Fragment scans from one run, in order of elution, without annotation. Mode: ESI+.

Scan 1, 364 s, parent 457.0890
114.092 3
121.029 8
149.024 100
149.066 2
149.075 7
150.031 4
152.044 2
175.004 36
189.055 23
190.064 2
193.013 5
207.066 13
207.075 5
227.071 2
233.048 14
234.051 3
234.114 2
248.125 2
251.058 3
254.084 3
293.149 2
323.022 2
376.152 8
381.062 59
382.054 3
382.067 3
382.080 3
440.260 3

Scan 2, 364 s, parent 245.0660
105.069 2
115.056 14
139.055 6
146.065 2
162.131 4
163.089 2
163.121 2
163.130 4
167.051 3
201.072 5
201.145 3
202.078 100
202.163 4
203.082 13
211.076 3
215.086 32
216.085 9
216.097 21
217.101 23
218.106 9
226.068 8
226.080 53
227.084 34
227.098 8
228.095 29
229.092 3
230.072 8
238.795 3

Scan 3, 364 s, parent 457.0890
121.027 3
149.024 100
149.070 4
150.023 3
150.029 7
175.003 30
189.056 25
189.065 7
193.012 12
207.063 11
207.075 5
215.080 2
219.183 2
233.045 11
233.054 4
233.094 2
238.239 2
251.064 3
254.082 2
313.103 2
336.164 2
338.656 2
355.088 2
375.142 2
376.149 4
381.061 43
382.063 13
412.135 2

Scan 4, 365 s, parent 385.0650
91.055 2
95.088 2
114.093 2
149.023 28
171.088 2
175.037 4
175.046 6
189.018 2
193.051 59
194.051 3
207.067 3
215.116 1
219.064 2
243.148 2
260.104 2
275.113 2
282.156 2
286.085 5
293.216 2
297.040 57
297.077 2
298.041 5
303.122 2
304.099 8
304.134 15
312.064 2
341.067 100
342.070 14

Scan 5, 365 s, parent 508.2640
133.090 24
149.025 54
154.142 33
185.092 25
188.091 24
189.054 29
207.062 53
207.070 100
208.070 30
208.078 26
265.114 94
276.139 21
287.050 49
312.171 21
374.210 26
375.278 28
381.310 25
388.119 21
396.178 42
409.137 31
418.270 21
426.292 21
428.354 41
473.737 23
491.244 29
491.264 26
491.290 36
491.326 39

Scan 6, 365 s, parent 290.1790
70.070 2
77.041 4
77.046 2
83.090 2
103.059 2
105.029 4
105.041 17
137.046 5
137.060 2
138.056 2
138.064 4
147.083 2
150.097 2
164.109 3
190.082 3
190.129 2
191.084 3
203.084 2
208.134 100
208.158 2
209.135 15
209.173 2
217.112 2
228.099 3
244.113 2
249.106 2
259.216 3
260.120 2

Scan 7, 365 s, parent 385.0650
84.093 2
119.071 2
121.065 2
136.088 2
149.024 28
175.039 11
175.048 4
184.175 3
193.051 46
194.055 4
253.179 3
254.119 2
256.132 2
259.103 2
260.107 16
261.162 2
270.147 2
279.164 3
286.090 20
297.041 56
298.042 9
303.125 4
304.097 22
304.137 27
341.065 100
342.072 8
345.175 4
367.203 2

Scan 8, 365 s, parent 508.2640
109.077 25
112.117 20
115.086 48
136.076 20
149.024 45
171.066 20
201.111 20
207.066 100
207.076 55
208.069 19
231.138 19
245.136 25
258.115 27
265.105 70
268.133 20
282.255 23
294.229 22
379.232 19
410.216 21
426.234 21
427.184 24
428.332 23
437.315 20
450.674 35
462.173 20
465.232 21
485.721 21
490.248 23

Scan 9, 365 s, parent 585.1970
99.047 19
112.119 18
149.024 50
149.079 12
177.118 11
189.053 17
207.065 100
208.065 14
229.049 20
239.093 12
265.107 43
312.152 20
317.127 16
354.186 14
358.147 15
428.971 15
451.172 15
452.228 12
455.167 18
463.320 12
467.725 18
473.178 13
493.387 12
524.224 14
545.188 15
567.379 12
568.232 17
568.261 13

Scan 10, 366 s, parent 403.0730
83.094 5
98.026 13
133.027 9
133.035 6
149.025 100
157.051 9
157.058 5
157.088 6
179.036 6
186.125 5
189.063 6
189.142 6
204.160 5
207.063 64
207.074 39
228.069 6
229.049 9
230.121 5
255.079 7
259.140 7
265.111 19
276.171 5
287.237 7
321.221 7
331.195 7
331.208 10
341.074 5
343.210 10

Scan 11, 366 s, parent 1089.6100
129.054 3
147.065 5
287.075 2
293.124 3
305.089 5
309.120 3
323.096 4
339.092 3
405.353 14
406.353 2
423.362 100
424.365 22
441.374 16
442.379 3
551.411 2
569.421 5
570.423 2
581.385 17
582.388 5
599.396 16
600.399 5
605.443 2
745.457 2
751.499 2
763.466 5
781.483 4
943.530 14
944.530 8

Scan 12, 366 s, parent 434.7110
72.082 42
87.046 20
100.112 23
109.106 20
118.066 22
131.065 19
135.073 31
146.060 100
149.018 42
149.028 73
163.039 28
163.048 27
189.053 40
207.066 30
209.173 24
221.075 32
221.087 53
224.200 23
229.048 42
229.073 38
242.092 22
287.212 34
335.240 22
353.149 25
353.194 32
354.103 19
417.267 25
418.273 22

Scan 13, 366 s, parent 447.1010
100.113 1
100.121 1
111.043 1
114.086 2
114.095 2
121.064 1
136.063 11
149.024 10
184.170 3
189.056 2
193.051 28
194.051 1
198.150 1
207.066 1
208.064 1
210.151 3
210.164 1
237.069 1
251.092 100
252.093 4
252.105 4
265.106 1
268.211 1
326.291 2
365.194 2
375.233 4
376.238 1

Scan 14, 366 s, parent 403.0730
91.056 5
98.025 22
98.101 5
112.115 5
133.029 9
149.025 100
156.059 5
157.083 5
159.059 4
177.142 6
180.102 7
191.068 8
191.078 6
207.066 69
230.121 13
253.214 4
255.081 7
265.108 14
266.111 6
277.232 5
288.235 4
303.094 7
321.093 5
321.167 5
322.128 5
322.243 6
331.213 23
367.247 5

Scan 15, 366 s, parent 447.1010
118.073 1
136.057 3
136.063 9
149.023 7
170.155 1
189.054 2
193.050 29
194.055 2
198.150 2
207.067 2
210.158 2
215.089 1
237.078 2
245.180 1
251.092 100
252.097 10
265.102 1
265.115 2
266.110 2
285.250 1
326.274 1
326.288 1
331.141 1
365.193 1
375.235 3
376.242 1
430.223 2
435.336 1

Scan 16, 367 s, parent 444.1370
114.093 2
171.006 7
172.010 1
192.097 2
192.107 2
207.067 1
220.095 3
229.049 5
247.060 11
273.074 54
274.077 7
278.140 3
345.058 100
346.061 11

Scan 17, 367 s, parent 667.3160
120.084 7
146.061 31
151.114 4
194.152 4
219.111 4
222.147 9
240.157 4
240.168 3
247.108 100
248.110 9
248.124 6
265.119 15
282.114 6
283.122 4
283.132 10
309.108 5
341.246 6
371.160 4
383.160 8
410.171 4
411.159 4
428.183 49
429.188 7
486.265 7
544.919 5
649.322 5
658.486 9
659.005 4

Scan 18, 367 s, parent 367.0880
95.086 37
111.080 24
113.128 29
146.096 26
149.027 29
150.028 45
166.129 26
172.084 26
193.054 48
208.139 24
208.152 23
209.159 41
219.098 66
224.134 22
247.064 100
252.165 22
254.121 26
279.181 22
284.168 27
285.133 26
285.170 63
286.156 30
321.151 44
335.231 41
349.209 44
350.246 22
351.141 74
351.156 41

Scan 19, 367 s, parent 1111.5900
511.162 65
541.221 78
724.423 63
785.168 77
972.032 100

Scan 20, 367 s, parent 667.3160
146.060 42
194.155 7
207.063 10
219.114 6
222.148 9
240.165 7
247.107 100
247.116 38
248.114 8
263.106 5
265.103 9
265.119 11
282.110 5
283.120 5
283.134 9
309.113 11
383.158 6
410.171 7
428.183 39
428.203 8
429.183 12
484.761 4
594.948 12
595.450 6
650.217 5
658.486 8
658.975 10
659.480 9

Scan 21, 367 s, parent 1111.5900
336.119 79
512.240 38
585.105 56
635.425 100
672.604 34
690.234 34
697.660 35
700.000 43
710.052 47
724.446 36
778.272 50
802.409 51
814.097 74
851.465 84
959.971 43
1030.692 42
1063.777 71
1068.527 71
1093.554 44
1094.414 35
1098.325 48
1101.061 44

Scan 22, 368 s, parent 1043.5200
111.046 2
159.028 2
163.063 2
273.099 1
323.100 2
419.333 1
437.340 3
455.363 1
483.320 2
523.345 30
524.340 6
524.360 4
525.357 4
541.353 100
542.355 25
543.358 2
559.364 49
560.369 12
615.320 1
681.369 1
699.380 13
700.377 2
706.441 2
717.387 6
735.391 3
736.396 3
897.448 6
898.452 4

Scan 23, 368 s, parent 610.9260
114.093 40
149.024 53
207.065 44
227.175 31
228.162 52
242.146 26
265.111 97
296.253 55
324.761 34
340.764 34
381.296 52
397.297 27
397.317 24
409.331 36
416.324 25
444.340 29
446.349 31
453.835 41
481.874 45
482.870 25
510.396 33
529.401 39
538.408 45
538.914 100
601.930 38
601.960 30
602.441 53
602.933 24

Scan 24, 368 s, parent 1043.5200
129.055 2
147.064 2
305.093 3
309.116 2
333.175 2
437.346 5
444.178 3
483.316 3
523.341 37
524.333 3
524.352 7
525.363 3
541.353 100
542.357 29
543.370 2
559.362 43
560.361 9
560.386 10
699.356 3
699.384 6
700.375 4
705.422 4
717.387 3
735.394 5
735.416 2
897.445 9
897.474 4
898.462 5

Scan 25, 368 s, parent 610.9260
114.093 63
207.067 78
209.168 42
210.146 43
228.161 100
265.111 97
303.235 45
324.758 92
341.245 58
381.301 46
397.294 46
409.329 44
409.840 44
444.836 68
472.387 70
482.368 67
510.379 73
529.400 48
538.403 77
538.427 48
538.908 42
545.412 62
545.894 46
546.401 85
593.346 46
601.929 41
601.951 49
602.438 76

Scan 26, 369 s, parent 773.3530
120.081 9
146.061 4
210.149 14
210.159 5
221.093 57
222.095 4
228.105 9
260.092 26
261.091 3
290.105 40
308.115 3
326.124 7
329.224 8
355.204 4
430.234 100
431.236 18
460.245 3
510.190 3
657.332 8
689.320 49
690.323 20
701.319 12
701.341 5
702.323 6
719.328 94
720.334 34
737.341 6
755.357 3

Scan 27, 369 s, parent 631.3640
119.086 1
147.114 1
149.024 2
159.118 1
175.154 2
189.167 1
207.067 9
265.101 1
329.253 1
343.266 2
344.278 1
401.327 2
419.331 4
420.337 1
425.340 4
426.341 1
437.342 100
438.342 13
438.359 11
455.353 74
456.354 26
457.371 1
577.361 1
592.322 1
595.370 3
613.377 14
614.351 1
614.386 4

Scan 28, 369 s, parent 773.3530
120.081 7
146.061 5
210.150 12
221.093 69
222.099 8
228.099 4
251.104 5
260.093 25
290.103 36
291.101 4
291.113 2
308.117 2
326.123 9
329.223 7
355.200 2
430.235 100
431.234 13
431.250 5
510.197 2
657.332 5
689.318 45
690.326 20
701.318 16
702.332 9
719.329 81
720.336 38
755.346 3
773.361 9

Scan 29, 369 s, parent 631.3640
109.104 2
207.057 4
207.067 9
215.142 2
225.173 2
231.174 2
265.111 4
283.213 2
329.260 1
343.266 3
393.194 1
401.322 2
419.333 5
420.337 3
425.342 5
437.341 100
438.346 31
455.352 80
456.353 18
456.370 5
479.369 1
534.375 2
595.366 3
613.365 8
613.386 7
614.337 1
614.375 6
614.401 1

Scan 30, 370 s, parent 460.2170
103.055 6
120.081 100
121.084 6
128.107 9
135.121 2
146.060 19
146.070 2
149.016 3
149.025 6
153.125 3
157.045 2
174.113 27
177.098 3
182.155 24
183.159 5
194.082 3
203.085 5
207.065 11
210.149 6
215.094 6
229.043 3
229.052 8
247.060 12
251.103 5
265.109 19
343.097 3
403.102 4
442.269 2

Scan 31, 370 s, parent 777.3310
172.091 4
183.056 7
201.066 11
201.079 2
218.093 12
225.066 3
251.083 5
269.092 100
270.096 10
313.141 2
398.152 5
416.158 5
416.171 3
417.164 2
430.159 2
487.235 2
497.220 2
513.189 4
515.228 47
516.232 12
532.259 2
560.250 34
561.255 15
577.276 6
731.329 2
759.333 2
760.341 4
777.337 96

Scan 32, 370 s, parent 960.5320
191.178 46
192.183 21
192.191 9
249.186 14
309.123 18
421.343 15
422.351 30
439.359 63
440.364 60
455.358 12
456.365 14
457.362 69
457.391 11
458.369 100
459.369 12
475.367 16
475.386 33
476.381 49
598.381 10
615.391 21
616.391 56
633.402 17
634.392 18
634.420 18
652.407 9
813.469 11
814.473 27
960.536 17

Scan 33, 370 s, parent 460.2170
118.063 5
120.081 100
121.086 5
128.109 26
135.118 4
146.061 17
149.025 32
157.052 7
165.131 4
171.002 4
174.114 43
175.120 7
182.154 26
183.160 7
203.083 5
207.067 48
210.150 12
215.092 9
229.048 30
237.075 13
247.059 46
251.099 6
265.109 79
287.087 13
360.209 3
378.181 7
442.239 5
460.211 6

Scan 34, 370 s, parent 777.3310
172.090 3
183.055 9
201.066 11
218.094 9
225.066 2
251.085 6
269.093 100
270.094 12
388.164 2
398.153 6
416.165 5
417.164 2
430.152 2
487.238 2
497.220 2
513.180 2
515.230 45
516.232 12
532.276 2
542.244 2
560.251 36
561.255 13
577.275 4
660.256 2
732.351 2
759.326 4
760.339 2
777.336 95

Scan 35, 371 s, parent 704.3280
110.069 16
110.077 15
156.077 100
157.074 3
184.135 6
203.080 4
207.064 5
265.106 4
315.110 5
319.141 7
329.194 6
342.129 3
358.153 3
376.162 77
377.174 5
386.216 6
429.161 5
447.176 4
493.217 4
521.219 6
536.269 4
538.161 4
606.251 4
676.279 3
686.321 7
686.341 10
687.334 11
687.391 3

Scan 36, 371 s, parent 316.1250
115.056 3
143.049 62
144.054 6
145.064 2
145.072 1
160.077 22
161.082 2
171.045 4
188.071 100
189.075 7
216.066 4
270.150 19
271.152 3
298.145 9
299.145 2

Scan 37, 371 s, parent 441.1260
112.113 100
149.025 7
207.077 3
249.111 11
321.100 8
359.208 4
360.132 8
360.160 4
360.180 5
363.265 4
397.129 5
423.318 4

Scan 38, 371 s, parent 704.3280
110.074 27
156.077 100
157.087 6
203.080 7
243.143 6
300.101 8
307.132 5
315.113 9
316.126 5
319.150 5
329.188 6
376.160 65
403.158 5
429.156 10
447.164 6
460.760 7
464.182 7
518.199 6
519.210 14
521.220 6
560.397 6
590.240 5
620.280 7
633.247 7
658.331 6
686.315 13
686.340 9
687.345 6

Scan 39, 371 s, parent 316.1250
115.055 4
143.050 65
144.052 5
145.069 3
160.076 25
161.081 2
171.044 4
188.071 100
189.074 9
216.065 3
270.148 14
270.159 6
271.155 4
298.145 10
299.148 2

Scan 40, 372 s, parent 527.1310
112.113 17
149.025 30
161.058 3
193.053 16
207.056 3
207.069 9
215.148 4
229.051 4
237.078 6
251.092 100
252.094 10
265.108 6
265.124 3
277.071 5
277.083 4
295.117 16
305.104 6
317.105 7
321.094 19
321.107 7
469.112 9
469.134 3

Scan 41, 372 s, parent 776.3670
136.076 6
146.056 9
146.064 11
219.111 6
220.170 18
247.108 92
248.114 12
248.167 15
265.109 9
265.129 7
269.088 16
269.100 26
366.159 6
392.159 16
393.219 6
410.172 85
411.176 12
494.263 18
511.218 72
511.244 11
512.222 10
512.238 6
515.231 18
529.229 100
530.227 20
530.253 9
560.244 9
758.375 18

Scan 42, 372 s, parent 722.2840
133.087 3
207.066 5
300.102 2
315.114 100
315.147 2
316.111 10
316.127 8
334.153 2
335.129 2
411.310 2
430.161 2
437.195 2
447.163 9
447.179 6
465.183 5
589.277 2
594.950 2
605.246 2
617.239 3
651.495 3
658.483 2
676.301 3
687.211 2
704.286 21
705.289 12
715.017 5
715.040 2
722.278 8

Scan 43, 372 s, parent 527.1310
112.113 34
149.024 79
193.054 15
207.068 41
229.037 11
229.052 23
233.093 6
237.089 8
251.090 100
252.092 18
252.101 9
265.106 30
266.112 5
269.113 6
273.075 5
277.077 6
295.118 22
303.089 9
305.089 6
305.106 16
317.101 23
321.096 49
322.105 8
407.102 12
469.109 31
469.123 18
481.268 6
510.210 5

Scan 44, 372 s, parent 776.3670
146.058 16
218.090 6
220.168 22
220.187 6
247.108 100
248.114 7
248.164 29
265.119 15
269.098 10
337.161 6
365.164 6
366.165 14
392.148 14
393.214 6
395.240 5
410.171 52
410.188 15
411.175 13
511.218 58
512.233 12
515.230 10
529.232 69
530.226 20
560.256 5
674.798 6
758.373 9
759.387 10
767.807 6

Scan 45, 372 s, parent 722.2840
133.085 4
152.054 2
185.080 2
207.062 3
208.068 2
287.118 3
315.114 100
316.121 20
317.127 5
379.204 2
447.173 12
465.178 4
501.190 3
572.227 2
572.253 4
578.293 3
617.251 6
676.284 3
677.281 2
678.316 2
704.282 26
704.319 3
705.281 7
705.322 3
705.392 4
715.007 3
715.033 2
722.277 8

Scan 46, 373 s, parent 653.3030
118.064 4
120.081 5
133.105 2
146.060 54
147.063 3
151.110 2
169.124 2
194.155 7
205.092 2
222.149 8
233.092 100
234.096 8
240.162 12
249.087 3
269.116 5
282.111 4
282.126 2
295.095 3
323.139 3
367.202 4
369.145 7
385.215 4
386.172 2
396.158 3
414.165 70
415.170 13
461.143 3
653.310 3

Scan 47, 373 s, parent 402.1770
149.026 2
207.066 2
211.065 1
212.072 6
214.087 3
224.074 2
302.119 19
303.122 3
320.128 100
321.132 19

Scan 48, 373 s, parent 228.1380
91.054 14
91.058 7
105.034 9
105.072 4
115.055 4
129.070 6
131.087 5
141.070 10
141.078 6
142.079 5
143.086 4
153.070 8
155.086 18
155.094 5
157.091 5
158.103 5
168.094 8
171.104 9
178.078 6
184.112 22
185.120 40
186.127 11
188.063 4
198.128 40
199.136 100
200.139 17
213.080 19
213.147 4

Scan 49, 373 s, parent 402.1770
120.079 1
149.024 3
212.070 4
214.089 3
224.070 2
302.118 15
303.121 3
320.128 100
321.132 17
331.211 1

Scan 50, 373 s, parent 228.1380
91.054 16
105.034 14
105.069 5
115.059 6
128.065 5
129.069 7
141.066 7
141.074 6
143.086 5
153.066 6
153.076 10
155.087 21
168.088 5
168.097 5
170.097 7
171.108 11
172.110 5
184.107 10
184.117 32
185.119 20
185.128 9
186.119 6
198.130 36
199.137 100
200.142 12
211.110 6
213.081 24
213.152 13

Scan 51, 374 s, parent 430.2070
84.046 1
91.060 1
98.060 1
103.054 8
118.065 5
120.081 100
121.085 6
135.118 3
142.123 1
146.060 12
147.063 1
147.115 1
153.127 1
164.070 2
177.103 2
182.154 38
183.157 3
203.082 3
210.150 4
221.092 7
222.097 1

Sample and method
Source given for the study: cover crops
Preparation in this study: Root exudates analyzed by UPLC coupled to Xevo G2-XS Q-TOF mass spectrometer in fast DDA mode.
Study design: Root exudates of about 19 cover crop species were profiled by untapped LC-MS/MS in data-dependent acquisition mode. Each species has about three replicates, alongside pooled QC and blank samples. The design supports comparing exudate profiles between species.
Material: root exudate
Data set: CoverCrop RootExudates LCMS/MS DDA
Tags: cover crops
